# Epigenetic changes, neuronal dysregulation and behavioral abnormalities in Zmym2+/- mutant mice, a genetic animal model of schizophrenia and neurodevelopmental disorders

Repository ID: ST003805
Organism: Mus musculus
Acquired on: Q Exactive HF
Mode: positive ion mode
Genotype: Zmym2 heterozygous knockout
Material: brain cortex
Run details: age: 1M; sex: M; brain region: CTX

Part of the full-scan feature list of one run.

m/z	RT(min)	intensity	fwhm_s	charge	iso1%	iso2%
141.959	0.42	4.6e6	1	1	3	9
148.060	0.42	3.9e6	1	1	5	-
132.077	0.42	3.8e6	1	1	4	-
214.090	0.43	4.2e7	3	1	11	5
74.096	0.43	2.9e7	1	1	0	-
74.096	0.44	3.0e7	2	1	0	-
145.170	0.44	1.2e7	1	1	9	1
100.112	0.44	6.9e6	1	-	-	-
74.096	0.44	3.2e7	1	1	0	-
100.112	0.45	7.7e6	4	1	6	-
100.112	0.45	7.7e6	1	1	6	-
74.096	0.45	3.3e7	1	1	5	-
145.170	0.45	1.2e7	4	-	-	-
173.201	0.45	3.8e6	5	-	-	-
74.096	0.46	3.2e7	1	-	-	-
74.096	0.48	2.5e7	1	-	-	-
74.096	0.49	3.1e7	2	1	5	-
74.096	0.57	1.2e7	1	-	-	-
74.096	0.58	1.3e7	1	-	-	-
74.097	0.59	1.2e7	1	-	-	-
124.087	0.66	3.0e6	3	1	7	-
124.087	0.68	3.0e6	1	1	7	-
74.096	0.70	1.0e7	1	-	-	-
74.096	0.71	1.1e7	1	-	-	-
74.096	0.72	1.0e7	1	-	-	-
74.096	0.74	1.2e7	2	-	-	-
124.087	0.75	3.5e6	4	1	7	-
124.087	0.76	3.4e6	1	1	7	-
74.096	0.77	1.2e7	2	-	-	-
124.087	0.77	3.7e6	4	-	-	-
74.096	0.79	1.2e7	4	-	-	-
74.096	0.83	1.1e7	1	1	0	-
124.087	0.84	4.1e6	2	-	-	-
74.096	0.85	1.1e7	1	1	0	-
74.096	0.86	1.0e7	1	1	0	-
124.087	0.88	4.2e6	3	1	7	-
124.087	0.90	4.4e6	2	-	-	-
74.096	0.93	9.7e6	1	-	-	-
124.087	0.93	4.5e6	2	-	-	-
74.096	0.94	9.7e6	1	-	-	-
124.087	0.96	4.6e6	2	1	0	-
74.096	0.97	9.0e6	1	-	-	-
74.096	0.98	9.6e6	2	-	-	-
124.087	1.00	4.7e6	2	-	-	-
74.096	1.02	9.4e6	1	-	-	-
124.087	1.03	4.8e6	5	-	-	-
74.096	1.05	9.0e6	2	1	0	-
124.087	1.05	4.7e6	1	-	-	-
74.096	1.06	9.4e6	4	-	-	-
74.096	1.07	9.0e6	1	-	-	-
124.087	1.08	4.9e6	2	1	7	-
74.096	1.08	8.5e6	1	-	-	-
74.096	1.11	8.6e6	3	1	0	-
74.096	1.14	8.1e6	4	-	-	-
74.096	1.20	7.0e6	1	-	-	-
124.087	1.20	4.8e6	1	-	-	-
74.096	1.21	6.5e6	2	-	-	-
74.096	1.22	5.9e6	1	-	-	-
74.096	1.23	5.5e6	1	-	-	-
74.096	1.24	5.5e6	2	-	-	-
124.087	1.25	5.4e6	2	-	-	-
74.096	1.25	5.0e6	1	-	-	-
124.087	1.27	5.5e6	1	-	-	-
74.096	1.27	4.4e6	3	-	-	-
124.087	1.31	5.9e6	5	-	-	-
74.096	1.32	3.6e6	2	-	-	-
124.087	1.35	6.2e6	3	-	-	-
124.087	1.41	6.5e6	2	1	7	-
124.087	1.43	6.5e6	3	-	-	-
124.087	1.49	6.7e6	1	-	-	-
124.087	1.51	6.5e6	1	-	-	-
124.087	1.52	6.6e6	3	-	-	-
124.087	1.58	6.6e6	1	-	-	-
663.454	1.61	4.6e6	5	1	47	11
124.087	1.62	6.3e6	3	1	7	-
124.087	1.65	6.3e6	1	-	-	-
124.087	1.66	6.4e6	4	-	-	-
124.087	1.73	5.9e6	4	-	-	-
369.351	1.77	2.2e8	4	1	30	4
133.101	1.78	3.5e6	2	-	-	-
502.316	1.79	5.9e7	5	1	32	5
485.290	1.79	3.5e7	5	1	30	5
337.201	1.79	4.1e6	5	1	20	-
133.101	1.79	3.2e6	3	1	12	-
530.348	1.81	9.6e6	6	-	-	-
367.336	1.83	6.5e6	4	1	33	-
531.351	1.83	3.5e6	6	-	-	-
648.629	1.83	3.2e6	2	1	47	7
385.346	1.84	8.4e6	2	1	31	4
124.087	1.86	5.9e6	5	-	-	-
564.535	1.88	7.2e7	3	1	40	-
546.525	1.88	2.2e7	2	1	40	4
566.551	1.88	1.7e7	3	1	45	9
548.541	1.88	5.6e6	3	1	46	8
399.250	1.90	3.4e6	3	1	20	3
198.185	1.91	6.1e6	1	-	-	-
338.341	1.93	9.5e7	4	1	24	3
226.180	1.93	7.8e7	2	1	18	1
228.196	1.93	4.5e7	2	1	14	-
244.191	1.93	2.8e7	2	1	17	1
198.185	1.93	9.6e6	1	1	13	1
191.143	1.93	5.6e6	2	1	17	-
208.170	1.94	1.7e7	3	1	14	1
209.154	1.94	1.2e7	3	1	14	1
124.087	1.94	6.7e6	3	-	-	-
173.133	1.94	5.3e6	3	1	12	-
675.675	1.94	5.3e6	3	1	49	11
209.177	1.94	4.4e6	3	1	12	-
370.258	1.96	1.1e7	3	1	21	2
124.087	1.97	7.5e6	5	-	-	-
354.336	1.99	3.6e6	3	1	23	4
352.321	2.00	1.0e7	3	1	23	3
172.133	2.01	4.5e6	2	1	10	-
537.536	2.01	4.5e6	2	1	33	6
170.118	2.01	3.2e6	2	1	9	-
774.608	2.02	3.9e6	2	1	49	15
313.273	2.02	3.8e6	3	-	-	-
336.326	2.02	5.7e6	2	1	23	-
214.180	2.03	3.3e6	1	1	18	-
228.196	2.03	3.9e7	2	1	14	1
244.191	2.03	1.6e7	2	1	15	-
232.191	2.03	3.4e6	2	1	13	-
244.191	2.06	1.1e7	1	-	-	-
214.090	2.06	1.1e7	7	1	11	5
124.087	2.12	4.9e6	1	-	-	-
124.087	2.22	7.0e6	2	-	-	-
228.196	2.24	5.3e6	8	-	-	-
226.180	2.28	4.4e6	5	-	-	-
124.087	2.29	9.2e6	3	1	6	-
124.087	2.33	1.0e7	3	1	7	-
124.087	2.35	1.1e7	2	-	-	-
124.087	2.37	1.1e7	2	-	-	-
124.087	2.39	1.1e7	1	1	7	-
124.087	2.43	1.2e7	3	-	-	-
228.196	2.45	5.3e7	2	1	14	1
214.180	2.45	6.4e6	2	1	13	1
244.191	2.46	2.7e7	2	1	13	1
226.180	2.46	2.0e7	2	1	14	3
124.087	2.48	8.4e6	1	-	-	-
124.087	2.50	8.1e6	1	1	7	-
124.087	2.52	8.4e6	1	-	-	-
124.087	2.53	7.5e6	1	-	-	-
124.087	2.60	7.6e6	3	-	-	-
124.087	2.70	7.4e6	1	-	-	-
124.087	2.72	7.5e6	1	-	-	-
124.087	2.78	7.3e6	2	-	-	-
124.087	2.81	7.6e6	1	-	-	-
124.087	2.82	8.0e6	2	-	-	-
124.087	2.85	8.4e6	2	-	-	-
124.087	2.91	8.0e6	1	-	-	-
220.118	2.96	1.2e7	3	1	10	-
124.087	2.97	8.1e6	2	-	-	-
124.087	2.99	8.3e6	7	-	-	-
124.087	3.01	8.5e6	1	-	-	-
220.118	3.01	1.9e7	3	-	-	-
124.087	3.03	8.5e6	3	1	7	-
220.118	3.07	2.2e7	3	-	-	-
124.087	3.08	8.4e6	1	-	-	-
220.118	3.09	2.4e7	1	1	10	-
214.090	3.10	5.5e6	7	-	-	-
124.087	3.11	8.1e6	1	-	-	-
124.087	3.15	8.6e6	4	-	-	-
220.118	3.17	2.6e7	1	-	-	-
113.035	3.19	4.5e6	2	-	-	-
220.118	3.20	2.6e7	9	-	-	-
113.035	3.20	6.5e6	2	1	4	-
124.087	3.23	8.5e6	3	1	7	-
113.035	3.23	6.8e6	2	-	-	-
124.087	3.27	8.7e6	3	-	-	-
113.035	3.27	7.1e6	4	-	-	-
124.087	3.30	7.9e6	1	-	-	-
113.035	3.30	7.5e6	3	-	-	-
124.087	3.32	8.5e6	1	-	-	-
124.087	3.34	8.5e6	2	-	-	-
113.035	3.35	7.8e6	2	-	-	-
113.035	3.37	8.2e6	2	-	-	-
124.087	3.37	8.3e6	3	1	7	-
113.035	3.38	8.6e6	3	1	5	-
124.087	3.39	8.5e6	4	-	-	-
124.087	3.51	8.3e6	2	-	-	-
113.035	3.51	3.8e6	2	-	-	-
124.087	3.54	8.1e6	3	-	-	-
124.087	3.59	6.4e6	3	-	-	-
124.087	3.62	3.9e6	1	-	-	-
124.087	3.71	3.1e6	2	-	-	-
153.041	3.75	4.8e6	2	-	-	-
124.087	3.75	3.6e6	3	-	-	-
153.041	3.77	6.4e6	1	-	-	-
124.087	3.81	5.5e6	2	-	-	-
123.056	3.84	3.1e7	1	-	-	-
124.087	3.84	6.3e6	1	-	-	-
124.087	3.86	6.5e6	3	-	-	-
153.041	3.87	1.8e7	6	-	-	-
124.059	3.87	9.4e6	1	-	-	-
123.056	3.88	2.4e8	2	1	5	-
153.041	3.91	2.4e7	5	1	5	1
124.087	3.91	6.3e6	5	-	-	-
123.055	3.92	4.4e8	1	-	-	-
123.056	3.94	5.3e8	2	1	0	-
124.059	3.95	3.8e7	3	1	4	-
153.041	3.95	1.2e7	1	-	-	-
123.056	3.96	5.5e8	3	1	7	-
124.087	3.96	5.7e6	1	-	-	-
151.097	3.98	6.1e6	2	-	-	-
124.059	3.99	3.9e7	2	1	3	-
123.056	4.00	5.3e8	1	-	-	-
123.056	4.01	5.0e8	2	-	-	-
124.087	4.01	5.9e6	2	-	-	-
209.138	4.03	4.0e6	11	-	-	-
124.059	4.04	3.3e7	2	-	-	-
123.056	4.05	3.6e8	1	-	-	-
123.056	4.06	4.4e8	3	-	-	-
124.087	4.07	6.4e6	4	-	-	-
151.097	4.07	9.7e6	6	-	-	-
151.097	4.10	1.0e7	2	1	7	-
124.059	4.10	1.2e7	3	-	-	-
123.056	4.11	9.6e7	1	-	-	-
158.081	4.11	3.6e6	9	1	8	-
151.097	4.13	9.1e6	3	-	-	-
124.059	4.13	5.2e6	1	-	-	-
123.056	4.17	5.2e7	1	-	-	-
123.056	4.22	3.2e7	1	1	0	-
124.087	4.24	6.0e6	6	-	-	-
385.273	4.29	4.6e6	3	-	-	-
134.045	4.30	6.9e6	1	-	-	-
158.045	4.30	9.9e6	1	-	-	-
124.087	4.31	5.5e6	2	-	-	-
176.055	4.31	4.5e7	1	-	-	-
198.037	4.31	1.2e7	1	-	-	-
88.039	4.32	3.5e6	1	-	-	-
134.045	4.32	2.0e7	1	-	-	-
158.045	4.32	1.9e7	1	1	8	-
195.123	4.33	1.3e7	2	1	10	-
176.055	4.34	1.1e8	2	-	-	-
134.045	4.34	3.6e7	1	-	-	-
124.087	4.34	6.1e6	2	1	7	-
134.045	4.35	3.7e7	1	-	-	-
123.056	4.35	1.1e7	1	-	-	-
88.039	4.36	8.8e6	3	-	-	-
123.056	4.36	1.1e7	6	-	-	-
134.045	4.38	5.3e7	2	1	4	-
158.045	4.38	5.1e7	3	1	7	-
190.071	4.38	3.3e6	2	-	-	-
158.045	4.39	5.3e7	1	-	-	-
177.059	4.39	1.2e7	2	-	-	-
124.087	4.39	6.4e6	5	-	-	-
158.045	4.40	6.3e7	1	1	7	1
130.050	4.40	1.1e7	1	-	-	-
88.039	4.40	1.0e7	2	-	-	-
195.123	4.40	1.6e7	8	1	0	-
298.097	4.40	8.9e6	6	1	11	4
176.055	4.41	2.0e8	7	1	7	1
198.037	4.41	3.7e7	8	-	-	-
88.039	4.42	1.1e7	2	1	4	-
124.087	4.42	6.3e6	1	1	7	-
190.071	4.45	1.3e7	1	-	-	-
134.045	4.45	7.1e7	6	1	4	-
130.050	4.45	1.5e7	3	1	6	-
88.039	4.45	1.4e7	2	-	-	-
116.034	4.45	5.2e6	7	-	-	-
124.087	4.47	6.0e6	3	-	-	-
176.055	4.48	1.7e8	3	1	7	-
158.045	4.48	5.8e7	2	1	7	-
198.037	4.48	3.5e7	2	1	0	-
190.071	4.48	1.4e7	3	1	7	-
130.050	4.48	1.3e7	2	-	-	-
88.039	4.48	1.2e7	3	-	-	-
123.056	4.48	5.5e6	2	-	-	-
116.034	4.48	4.0e6	2	1	5	-
135.048	4.48	3.2e6	5	-	-	-
176.055	4.51	1.1e8	3	-	-	-
190.071	4.51	1.2e7	2	-	-	-
124.087	4.51	5.7e6	2	-	-	-
130.050	4.52	1.0e7	4	-	-	-
134.045	4.53	3.5e7	3	-	-	-
198.037	4.54	2.7e7	5	-	-	-
212.053	4.54	5.6e6	10	1	7	-
88.039	4.55	3.4e6	3	-	-	-
134.045	4.56	2.6e7	4	-	-	-
124.087	4.58	4.4e6	1	-	-	-
198.037	4.60	1.5e7	3	-	-	-
124.087	4.61	4.7e6	3	-	-	-
134.045	4.61	5.4e6	2	-	-	-
214.090	4.63	1.7e7	21	-	-	-
124.087	4.64	4.6e6	2	-	-	-
134.045	4.64	4.0e6	2	-	-	-
214.090	4.66	1.7e7	2	-	-	-
124.087	4.68	4.0e6	4	-	-	-
176.055	4.70	4.9e6	5	-	-	-
214.090	4.70	1.8e7	6	1	11	-
124.087	4.73	3.5e6	2	-	-	-
577.519	4.77	3.4e6	3	1	43	8
124.087	4.77	3.2e6	4	-	-	-
239.149	4.84	4.4e6	2	-	-	-
239.149	4.87	4.9e6	2	1	11	1
137.046	4.91	1.9e8	2	1	6	-
627.534	4.91	4.4e6	4	1	49	-
269.088	4.93	3.8e7	1	-	-	-
138.043	4.93	6.1e6	2	-	-	-
273.084	4.94	1.7e7	5	1	11	-
137.046	4.96	5.5e8	1	1	6	-
269.088	4.97	8.7e7	2	-	-	-
138.043	4.97	8.5e6	2	-	-	-
405.126	4.97	5.2e6	6	1	16	-
137.046	4.99	5.7e8	2	1	6	-
288.289	5.00	3.9e6	7	-	-	-
137.046	5.02	4.9e8	3	1	6	-
269.088	5.02	1.1e8	3	1	11	1
537.169	5.02	3.5e7	7	1	22	-
137.046	5.05	3.3e8	3	-	-	-
138.049	5.07	1.5e7	2	-	-	-
137.046	5.10	1.5e8	2	-	-	-
136.062	5.14	6.1e6	1	-	-	-
404.142	5.14	3.7e6	8	1	16	2
268.104	5.17	1.4e8	6	1	11	1
137.046	5.17	4.3e7	2	1	5	-
137.046	5.20	2.9e7	2	-	-	-
137.046	5.23	2.6e7	2	-	-	-
137.046	5.28	2.0e7	5	-	-	-
152.057	5.34	5.2e6	1	-	-	-
152.057	5.35	1.3e7	1	-	-	-
288.289	5.37	1.6e7	15	-	-	-
137.046	5.37	7.0e6	2	-	-	-
152.057	5.38	2.1e7	1	-	-	-
214.090	5.39	1.3e7	13	-	-	-
316.321	5.41	6.9e6	23	1	21	-
284.099	5.41	5.5e7	5	1	11	1
152.057	5.41	3.0e7	3	1	5	-
288.289	5.41	1.8e7	4	1	18	2
776.557	5.45	3.0e7	3	1	49	12
774.542	5.45	9.8e6	3	1	50	-
752.558	5.48	7.6e6	4	1	48	11
748.526	5.49	2.2e7	3	1	47	18
792.553	5.50	1.9e7	4	1	49	12
724.527	5.51	4.6e6	4	1	48	10
768.552	5.53	1.9e7	4	1	49	13
764.521	5.55	1.4e7	3	1	47	-
740.522	5.56	4.8e6	3	1	44	9
702.543	5.58	3.4e6	3	1	44	10
744.554	5.59	5.0e6	4	1	45	-
137.046	5.60	3.8e6	4	-	-	-
136.062	5.61	6.3e6	1	1	8	-
718.538	5.63	5.7e6	3	1	43	11
136.062	5.63	1.9e7	1	-	-	-
136.062	5.64	3.1e7	1	1	6	-
136.062	5.67	4.0e7	1	1	5	-
136.062	5.69	3.7e7	3	-	-	-
137.046	5.70	4.3e6	3	-	-	-
214.090	5.71	1.1e7	14	-	-	-
137.046	5.72	5.5e6	2	-	-	-
288.289	5.80	2.7e7	12	-	-	-
368.425	5.83	3.9e6	3	1	27	4
316.321	5.86	1.4e7	25	1	20	-
214.090	5.86	9.9e6	23	-	-	-
328.321	5.86	4.5e6	3	1	21	2
272.258	5.87	6.0e6	3	1	18	1
281.295	5.87	3.5e6	1	1	18	2
300.289	5.91	2.0e7	1	-	-	-
301.293	5.92	5.0e6	3	1	8	-
282.279	5.92	4.7e6	3	1	19	2
186.222	5.94	1.1e7	2	1	0	1
302.305	5.94	4.7e6	3	1	19	2
289.293	5.95	7.1e6	28	1	8	-
298.274	5.95	5.2e6	3	1	19	-
290.269	5.98	7.6e7	3	1	18	1
112.051	5.98	1.0e7	1	-	-	-
230.248	6.00	4.5e7	3	1	15	1
112.051	6.01	2.0e7	2	-	-	-
112.051	6.03	2.7e7	4	1	5	-
288.289	6.04	3.9e7	19	-	-	-
112.051	6.04	2.7e7	1	1	5	-
244.093	6.04	2.6e7	6	1	10	1
487.178	6.04	2.1e7	4	1	19	3
274.274	6.07	3.9e7	3	1	16	-
124.087	6.11	3.2e6	2	-	-	-
144.982	6.12	4.1e6	7	-	-	-
112.051	6.13	6.7e6	1	-	-	-
144.982	6.13	4.1e6	3	-	-	-
126.022	6.14	8.8e7	1	-	-	-
128.018	6.14	5.2e6	1	-	-	-
251.036	6.15	1.9e7	1	-	-	-
130.159	6.16	2.9e7	1	1	9	-
112.051	6.16	8.1e6	2	1	5	-
127.025	6.16	4.7e6	1	-	-	-
128.018	6.16	1.4e7	1	-	-	-
251.036	6.17	6.7e7	2	-	-	-
112.051	6.18	3.7e6	2	-	-	-
253.032	6.19	9.5e6	2	1	5	-
126.022	6.20	4.4e8	1	1	2	5
501.066	6.20	1.7e7	5	1	10	17
626.080	6.20	1.2e7	4	1	14	-
376.051	6.20	7.6e6	5	-	-	-
148.004	6.20	5.3e6	3	-	-	-
108.011	6.20	4.5e6	5	-	-	-
126.022	6.21	4.6e8	2	1	2	5
251.036	6.21	1.1e8	4	1	5	1
127.021	6.21	3.7e6	6	-	-	-
124.087	6.22	1.2e7	4	-	-	-
144.982	6.22	3.2e6	1	-	-	-
126.022	6.23	3.7e8	2	-	-	-
